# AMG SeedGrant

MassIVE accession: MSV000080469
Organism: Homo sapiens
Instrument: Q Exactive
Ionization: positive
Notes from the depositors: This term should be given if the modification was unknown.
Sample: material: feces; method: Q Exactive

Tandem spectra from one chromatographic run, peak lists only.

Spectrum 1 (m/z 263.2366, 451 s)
81.0704, 122
95.0859, 146
109.1014, 104
121.1013, 99
123.1169, 98
133.1010, 103
135.1167, 84
147.1166, 86
149.1323, 68
161.1322, 95
163.1476, 66
175.1479, 87
245.2260, 675
263.2366, 999

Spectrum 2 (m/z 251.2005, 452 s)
79.0549, 71
81.0704, 167
93.0704, 124
95.0859, 214
107.0857, 160
109.1013, 232
121.1013, 497
123.1169, 170
135.1167, 439
149.1324, 190
205.1949, 999
215.1789, 176
233.1896, 300
251.2001, 292

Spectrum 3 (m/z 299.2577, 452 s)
81.0704, 282
83.0861, 355
95.0859, 503
97.1016, 398
109.1014, 385
111.1171, 219
123.1169, 279
125.1325, 221
137.1324, 224
221.2261, 509
239.2367, 999
245.2262, 291
263.2365, 219
299.2576, 255

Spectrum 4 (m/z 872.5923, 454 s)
89.0602, 32
133.0859, 33
215.1275, 424
227.2002, 999
259.1530, 69
303.1796, 41
872.5927, 448

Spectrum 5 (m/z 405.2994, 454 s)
151.0752, 999
191.1064, 281
205.1221, 78
227.2001, 83
255.2317, 50
328.2547, 32
387.2887, 279
405.2977, 51

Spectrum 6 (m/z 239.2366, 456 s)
81.0704, 509
83.0860, 362
89.0601, 76
95.0859, 999
97.1015, 197
109.1014, 463
111.1171, 55
123.1169, 201
133.0859, 44
137.1324, 91
239.2361, 41

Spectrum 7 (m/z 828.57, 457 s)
89.0603, 36
215.1276, 440
227.2003, 999
259.1538, 54
303.1803, 36
828.5671, 442

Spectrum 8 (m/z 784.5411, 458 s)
89.0602, 38
215.1275, 477
227.2003, 999
259.1539, 65
303.1788, 39
784.5405, 394

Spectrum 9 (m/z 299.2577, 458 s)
81.0704, 454
83.0861, 543
95.0859, 621
97.1016, 538
109.1014, 386
111.1170, 288
123.1170, 405
137.1326, 237
141.1272, 254
221.2260, 484
239.2366, 999
245.2260, 400
263.2365, 393
299.2577, 704

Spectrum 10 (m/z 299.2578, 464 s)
81.0704, 466
83.0860, 560
95.0859, 656
97.1015, 586
109.1014, 461
111.1171, 344
123.1169, 425
125.1325, 278
141.1272, 399
221.2261, 444
239.2368, 999
245.2262, 459
263.2367, 402
299.2577, 749

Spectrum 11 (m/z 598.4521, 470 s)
89.0602, 87
133.0859, 77
177.1121, 37
255.2315, 999
581.4254, 104
598.4521, 101

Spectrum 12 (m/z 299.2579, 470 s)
81.0705, 393
83.0861, 522
95.0859, 546
97.1016, 494
109.1015, 402
111.1171, 312
123.1171, 373
141.1273, 364
239.2367, 623
245.2262, 486
253.2523, 508
263.2365, 408
281.2475, 315
299.2581, 999

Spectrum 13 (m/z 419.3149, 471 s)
155.0103, 141
165.0910, 999
219.1378, 70
227.2006, 32
255.2316, 639
265.2526, 60
319.2259, 258
373.3096, 166
401.3039, 247
419.3151, 321

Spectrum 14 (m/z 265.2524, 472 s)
81.0705, 145
83.0862, 140
95.0859, 180
97.1015, 131
109.1016, 111
111.1169, 91
121.1013, 150
123.1171, 83
135.1167, 164
149.1323, 124
163.1478, 73
177.1638, 66
247.2417, 431
265.2522, 999

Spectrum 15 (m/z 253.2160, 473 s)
81.0704, 781
83.0860, 243
85.1016, 112
95.0495, 103
95.0859, 999
97.1016, 189
99.0445, 153
109.0650, 139
109.1014, 680
123.1169, 334
137.1324, 157
151.1481, 89
207.2106, 78
253.2159, 651

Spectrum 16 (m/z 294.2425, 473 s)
81.0704, 144
83.0860, 51
95.0859, 198
97.1015, 48
109.1014, 152
123.1169, 86
137.1324, 41
207.2106, 31
253.2159, 999

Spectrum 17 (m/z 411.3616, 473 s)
95.0860, 195
109.1013, 103
121.1015, 77
135.1168, 79
149.1329, 114
163.1481, 357
175.1481, 167
177.1637, 142
189.1639, 131
191.1798, 159
203.1793, 332
231.2104, 153
393.3535, 132
411.3622, 999

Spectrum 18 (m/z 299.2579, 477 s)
81.0704, 484
83.0860, 612
95.0859, 481
97.1015, 584
109.1014, 468
111.1170, 333
123.1170, 365
141.1272, 443
239.2368, 365
245.2261, 462
253.2525, 272
263.2363, 476
281.2467, 280
299.2577, 999

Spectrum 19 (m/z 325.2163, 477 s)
95.0862, 38
107.0495, 37
107.0859, 45
121.0649, 43
121.1013, 113
133.0648, 106
135.1170, 86
147.0805, 105
147.1165, 64
161.0957, 58
161.1324, 73
297.2197, 40
307.2053, 138
325.2158, 999

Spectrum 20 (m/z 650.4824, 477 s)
81.0705, 42
86.0605, 32
89.0602, 114
95.0860, 46
109.1013, 30
133.0859, 117
177.1119, 38
307.2627, 999
633.4562, 102
650.4853, 128

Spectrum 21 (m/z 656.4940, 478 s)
89.0613, 138
133.0858, 138
177.1118, 60
255.2309, 34
269.2470, 999
639.4667, 97

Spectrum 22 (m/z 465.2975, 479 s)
81.0704, 31
95.0859, 30
98.9847, 56
155.0101, 160
183.0415, 999
201.0518, 64
227.2003, 299
339.2887, 555
447.2853, 93

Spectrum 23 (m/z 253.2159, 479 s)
81.0704, 762
83.0860, 242
95.0495, 106
95.0859, 999
97.1015, 230
99.0444, 121
109.0653, 103
109.1014, 705
123.0808, 82
123.1169, 379
137.1324, 181
151.1480, 86
207.2107, 93
253.2157, 557

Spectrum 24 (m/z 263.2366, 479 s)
81.0704, 141
95.0859, 167
109.1014, 153
121.1011, 71
123.1169, 92
133.1010, 59
135.1167, 63
147.1167, 60
149.1323, 75
161.1322, 68
163.1480, 63
165.1637, 80
245.2260, 460
263.2366, 999

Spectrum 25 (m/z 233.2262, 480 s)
79.0547, 55
81.0704, 168
93.0702, 107
95.0859, 185
107.0858, 98
109.1013, 95
121.1012, 719
135.1167, 472
137.1323, 71
149.1324, 215
151.1480, 70
163.1481, 89
177.1636, 68
233.2260, 999

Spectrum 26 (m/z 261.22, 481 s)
81.0704, 90
93.0702, 47
95.0859, 127
107.0856, 56
109.1014, 68
121.1013, 119
135.1168, 95
149.0232, 54
149.1324, 47
159.1166, 49
173.1321, 45
233.2259, 60
243.2104, 244
261.2209, 999

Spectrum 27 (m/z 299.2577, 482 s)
81.0705, 351
83.0860, 507
95.0859, 461
97.1016, 496
109.1013, 389
111.1169, 357
123.1168, 381
141.1272, 544
239.2365, 224
245.2261, 355
253.2514, 200
263.2364, 432
281.2474, 229
299.2573, 999

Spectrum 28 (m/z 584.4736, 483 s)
85.1017, 131
87.0445, 63
89.0602, 999
97.1017, 54
117.0913, 95
133.0859, 795
177.1120, 307
221.1380, 97
227.1999, 88
285.2786, 162
329.3050, 119
371.2263, 182
567.4465, 696
584.4731, 416

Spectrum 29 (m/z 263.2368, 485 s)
81.0704, 160
95.0859, 174
109.1013, 151
121.1013, 81
123.1168, 91
133.1009, 83
135.1167, 78
149.1322, 80
161.1323, 84
163.1480, 76
165.1637, 89
179.1791, 79
245.2259, 582
263.2365, 999

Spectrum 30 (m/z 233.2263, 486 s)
79.0547, 52
81.0704, 176
93.0703, 100
95.0859, 196
107.0860, 80
109.1012, 100
121.1012, 733
123.1169, 43
135.1167, 494
137.1326, 77
149.1324, 187
151.1481, 71
163.1480, 56
233.2259, 999

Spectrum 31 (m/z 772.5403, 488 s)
89.0601, 44
103.0392, 146
133.0859, 46
283.2628, 999
755.5137, 37
772.5405, 313

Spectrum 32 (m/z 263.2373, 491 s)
81.0704, 143
95.0860, 189
109.1014, 152
121.1014, 119
123.1170, 77
133.1012, 106
135.1170, 87
147.1169, 92
149.1326, 111
161.1325, 113
163.1479, 99
175.1479, 95
245.2262, 687
263.2366, 999

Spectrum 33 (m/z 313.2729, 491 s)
81.0704, 165
83.0860, 179
95.0860, 118
97.1015, 267
109.1014, 107
111.1170, 159
123.1169, 131
133.1011, 82
141.1272, 336
245.2260, 248
253.2522, 139
263.2365, 283
281.2472, 135
299.2577, 999

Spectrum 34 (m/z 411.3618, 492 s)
95.0858, 237
109.1014, 239
135.1167, 113
163.1479, 107
175.1480, 118
177.1635, 202
189.1635, 176
191.1791, 227
193.1585, 106
203.1791, 264
217.1948, 146
229.1945, 118
393.3510, 270
411.3615, 999

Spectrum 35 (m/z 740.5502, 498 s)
89.0601, 126
133.0858, 126
177.1120, 49
309.2783, 999
723.5236, 94
740.5507, 193

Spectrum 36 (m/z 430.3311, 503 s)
120.0809, 535
166.0861, 999
384.3261, 37
430.3309, 162

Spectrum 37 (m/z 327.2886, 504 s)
81.0704, 135
83.0860, 181
95.0858, 89
97.1016, 199
109.1014, 94
111.1171, 144
123.1169, 101
141.1273, 256
245.2261, 223
253.2523, 113
263.2367, 291
281.2479, 151
299.2576, 999
327.2897, 133

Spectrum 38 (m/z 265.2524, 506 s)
81.0704, 121
83.0860, 122
95.0859, 155
97.1016, 151
109.1014, 109
111.1170, 73
121.1013, 111
123.1168, 64
135.1168, 159
149.1324, 105
151.1481, 48
163.1479, 68
247.2417, 340
265.2522, 999

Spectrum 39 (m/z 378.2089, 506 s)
335.1663, 141
337.1820, 999
353.1773, 34
355.1926, 604

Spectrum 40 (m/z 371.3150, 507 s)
81.0704, 111
83.0860, 102
85.1017, 98
89.0602, 236
95.0859, 128
97.1015, 128
109.1014, 96
121.1013, 98
135.1169, 125
149.1322, 112
247.2417, 389
265.2521, 999
283.2627, 259
309.2784, 302

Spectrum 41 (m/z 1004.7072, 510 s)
89.0601, 43
133.0858, 40
171.1377, 972
199.1690, 84
227.2002, 999
1004.7083, 470

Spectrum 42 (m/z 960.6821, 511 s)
89.0601, 38
171.1377, 978
199.1690, 151
227.2002, 999
960.6815, 576

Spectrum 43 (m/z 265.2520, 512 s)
81.0704, 111
83.0860, 119
95.0858, 136
97.1016, 146
109.1013, 124
111.1171, 74
121.1012, 148
123.1166, 53
135.1167, 135
149.1324, 112
163.1482, 62
177.1628, 55
247.2416, 428
265.2521, 999

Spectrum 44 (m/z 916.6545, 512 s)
89.0601, 37
133.0858, 31
171.1377, 971
199.1690, 198
227.2002, 999
916.6551, 539

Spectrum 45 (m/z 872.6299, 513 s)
89.0601, 31
133.0858, 36
171.1377, 952
199.1690, 285
227.2002, 999
872.6292, 709

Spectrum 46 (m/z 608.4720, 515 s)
89.0601, 114
103.0392, 54
133.0860, 104
177.1121, 44
309.2782, 999
311.2935, 60
591.4459, 121
608.4724, 100

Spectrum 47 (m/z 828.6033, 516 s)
171.1377, 996
199.1689, 222
227.2001, 999
828.6029, 537

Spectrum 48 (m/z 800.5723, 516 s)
89.0601, 42
103.0392, 155
133.0858, 44
311.2938, 999
800.5715, 286

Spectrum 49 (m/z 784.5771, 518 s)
171.1378, 973
199.1690, 149
227.2003, 999
784.5775, 614

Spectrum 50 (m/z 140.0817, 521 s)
98.0716, 999
98.9845, 47
99.0557, 701
99.0920, 31
116.9721, 102
122.0714, 470
123.0555, 35
140.0817, 897

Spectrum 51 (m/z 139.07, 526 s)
81.0455, 34
97.0644, 31
98.0478, 999
122.0715, 70

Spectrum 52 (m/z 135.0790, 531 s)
84.0323, 99
93.0451, 973
94.0529, 848
95.0607, 37
135.0790, 999

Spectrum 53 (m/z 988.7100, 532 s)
89.0602, 41
171.1377, 201
199.1691, 999
227.2003, 940
255.2315, 217
988.7135, 678

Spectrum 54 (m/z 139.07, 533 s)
97.0764, 35
98.0478, 999
98.0719, 36
99.0430, 31
122.0713, 86
139.0740, 127

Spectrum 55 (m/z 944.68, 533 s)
171.1378, 50
199.1691, 999
227.2002, 975
255.2315, 55
944.6868, 528

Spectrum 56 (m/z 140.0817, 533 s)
81.0453, 32
97.0765, 37
98.0716, 999
99.0557, 691
116.9720, 49
122.0714, 495
123.0554, 63
123.0918, 50
140.0817, 845

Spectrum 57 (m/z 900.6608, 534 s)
199.1690, 999
227.2002, 995
900.6602, 630

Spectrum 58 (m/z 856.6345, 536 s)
171.1376, 65
199.1691, 990
227.2003, 999
255.2313, 56
337.3095, 39
856.6345, 596

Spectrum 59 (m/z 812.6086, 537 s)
171.1378, 42
199.1691, 999
227.2003, 986
255.2314, 37
337.3095, 93
812.6082, 587

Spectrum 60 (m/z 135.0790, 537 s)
84.0322, 89
93.0451, 897
94.0529, 826
95.0608, 36
135.0790, 999

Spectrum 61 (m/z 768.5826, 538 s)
89.0601, 38
171.1377, 32
199.1691, 999
227.2002, 984
337.3094, 218
768.5823, 513

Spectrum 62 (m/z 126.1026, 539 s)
82.0656, 98
83.0609, 54
84.0562, 40
84.0686, 21
84.0812, 51
85.0402, 21
85.0765, 408
86.0843, 199
96.0811, 56
99.0919, 52
109.0763, 490
111.0552, 31
112.0633, 25
126.1026, 999

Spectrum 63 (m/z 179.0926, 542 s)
95.0607, 134
97.0400, 157
120.0557, 38
137.0821, 999
138.0667, 34
179.0925, 350

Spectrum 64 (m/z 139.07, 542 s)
97.0765, 39
98.0478, 999
98.0716, 34
99.0431, 34
122.0716, 89
139.0739, 111

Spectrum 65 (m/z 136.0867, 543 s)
82.0657, 13
83.0610, 34
93.0453, 41
94.0478, 66
94.0538, 18
95.0609, 401
96.0686, 241
107.0609, 32
109.0763, 231
119.0606, 46
136.0870, 999

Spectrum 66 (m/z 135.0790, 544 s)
83.0244, 35
84.0323, 102
93.0451, 933
94.0529, 780
95.0608, 35
135.0790, 999

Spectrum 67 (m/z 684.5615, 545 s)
85.1016, 163
87.0447, 79
89.0602, 999
97.1017, 77
117.0912, 158
133.0859, 842
177.1120, 310
221.1380, 91
283.2630, 146
341.3411, 136
385.3663, 102
415.2524, 134
667.5350, 648
684.5633, 805

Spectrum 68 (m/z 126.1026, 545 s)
82.0657, 93
83.0609, 55
84.0561, 41
84.0813, 57
85.0401, 24
85.0765, 443
86.0843, 231
96.0810, 42
97.0764, 26
99.0920, 46
109.0762, 524
111.0554, 26
112.0632, 36
126.1026, 999

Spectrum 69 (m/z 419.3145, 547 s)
85.1016, 658
127.1482, 144
149.0232, 999
163.1116, 45
167.0338, 105
293.1744, 36

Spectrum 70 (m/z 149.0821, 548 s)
81.0454, 60
85.0400, 58
107.0606, 108
108.0684, 999
109.0638, 36
121.0286, 91
122.0714, 319
132.0555, 34
140.0813, 103
149.0820, 656

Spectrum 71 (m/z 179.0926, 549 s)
95.0608, 133
97.0400, 138
120.0559, 35
137.0821, 999
138.0662, 31
179.0925, 336

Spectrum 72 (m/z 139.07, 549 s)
97.0765, 38
98.0478, 999
98.0714, 30
99.0431, 31
122.0713, 95
139.0739, 136

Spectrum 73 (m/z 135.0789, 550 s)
84.0323, 122
93.0452, 948
94.0529, 779
95.0609, 37
135.0790, 999

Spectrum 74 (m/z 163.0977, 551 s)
81.0453, 527
82.0531, 749
95.0608, 57
98.0716, 54
122.0714, 497
123.0792, 999
136.0869, 95
140.0817, 184
146.0711, 48
163.0977, 656

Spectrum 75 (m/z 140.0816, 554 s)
81.0454, 39
82.0655, 39
97.0764, 69
98.0716, 988
99.0557, 942
99.0921, 52
100.0634, 44
111.0918, 30
116.9721, 113
122.0713, 476
123.0553, 53
123.0918, 96
140.0817, 999

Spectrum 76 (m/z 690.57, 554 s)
117.0913, 64
156.1016, 39
171.1376, 35
245.1530, 59
265.2523, 44
283.2630, 75
309.2570, 209
337.2515, 160
339.2684, 44
355.2626, 999
357.2781, 234
373.2732, 427
637.5174, 140
655.5266, 102

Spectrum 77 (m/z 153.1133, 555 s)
85.0765, 90
95.0607, 134
110.0715, 101
111.0797, 116
111.0918, 224
112.0871, 999
136.0869, 239
153.1133, 462

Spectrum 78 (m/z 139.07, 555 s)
97.0765, 38
98.0478, 999
98.0718, 35
122.0715, 95
139.0738, 110

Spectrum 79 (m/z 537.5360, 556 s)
281.2946, 637
282.2786, 999
299.3051, 570
537.5345, 805

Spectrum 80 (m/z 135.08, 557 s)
83.0244, 29
84.0323, 103
93.0451, 919
94.0529, 844
95.0609, 32
135.0790, 999

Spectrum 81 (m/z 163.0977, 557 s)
81.0452, 521
82.0530, 720
95.0606, 62
98.0716, 62
122.0714, 542
123.0792, 999
136.0868, 117
140.0816, 139
146.0715, 47
163.0976, 756

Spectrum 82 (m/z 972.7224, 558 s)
89.0603, 36
171.1378, 229
199.1684, 46
227.2003, 999
255.2309, 58
283.2627, 184
972.7188, 467

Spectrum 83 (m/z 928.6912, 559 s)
171.1377, 186
199.1689, 59
227.2002, 999
255.2308, 54
283.2627, 197
928.6913, 450

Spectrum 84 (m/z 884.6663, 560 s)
171.1378, 206
199.1691, 60
227.2003, 999
255.2315, 52
283.2627, 216
884.6658, 553

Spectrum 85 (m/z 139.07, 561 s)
97.0767, 32
98.0478, 999
98.0717, 32
122.0714, 123
139.0738, 109

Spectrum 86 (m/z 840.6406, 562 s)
171.1378, 225
199.1692, 52
227.2003, 999
255.2317, 42
283.2628, 227
840.6400, 502

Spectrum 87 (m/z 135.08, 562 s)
83.0245, 33
84.0323, 111
93.0451, 945
94.0529, 829
95.0606, 40
135.0790, 999

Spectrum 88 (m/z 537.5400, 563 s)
281.2946, 569
282.2787, 999
299.3051, 554
537.5349, 715

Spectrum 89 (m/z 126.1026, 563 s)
82.0657, 92
83.0609, 56
84.0561, 41
84.0813, 67
85.0401, 22
85.0765, 440
86.0843, 228
96.0811, 37
97.0764, 19
99.0921, 48
109.0763, 538
111.0555, 24
112.0634, 28
126.1026, 999

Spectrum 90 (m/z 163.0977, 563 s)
81.0453, 474
82.0531, 734
95.0609, 68
98.0716, 53
122.0714, 566
123.0792, 999
136.0870, 132
140.0816, 153
146.0712, 55
163.0977, 757

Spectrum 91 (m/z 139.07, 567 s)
97.0763, 44
98.0478, 999
98.0716, 38
99.0429, 31
112.0507, 36
122.0715, 110
139.0739, 117
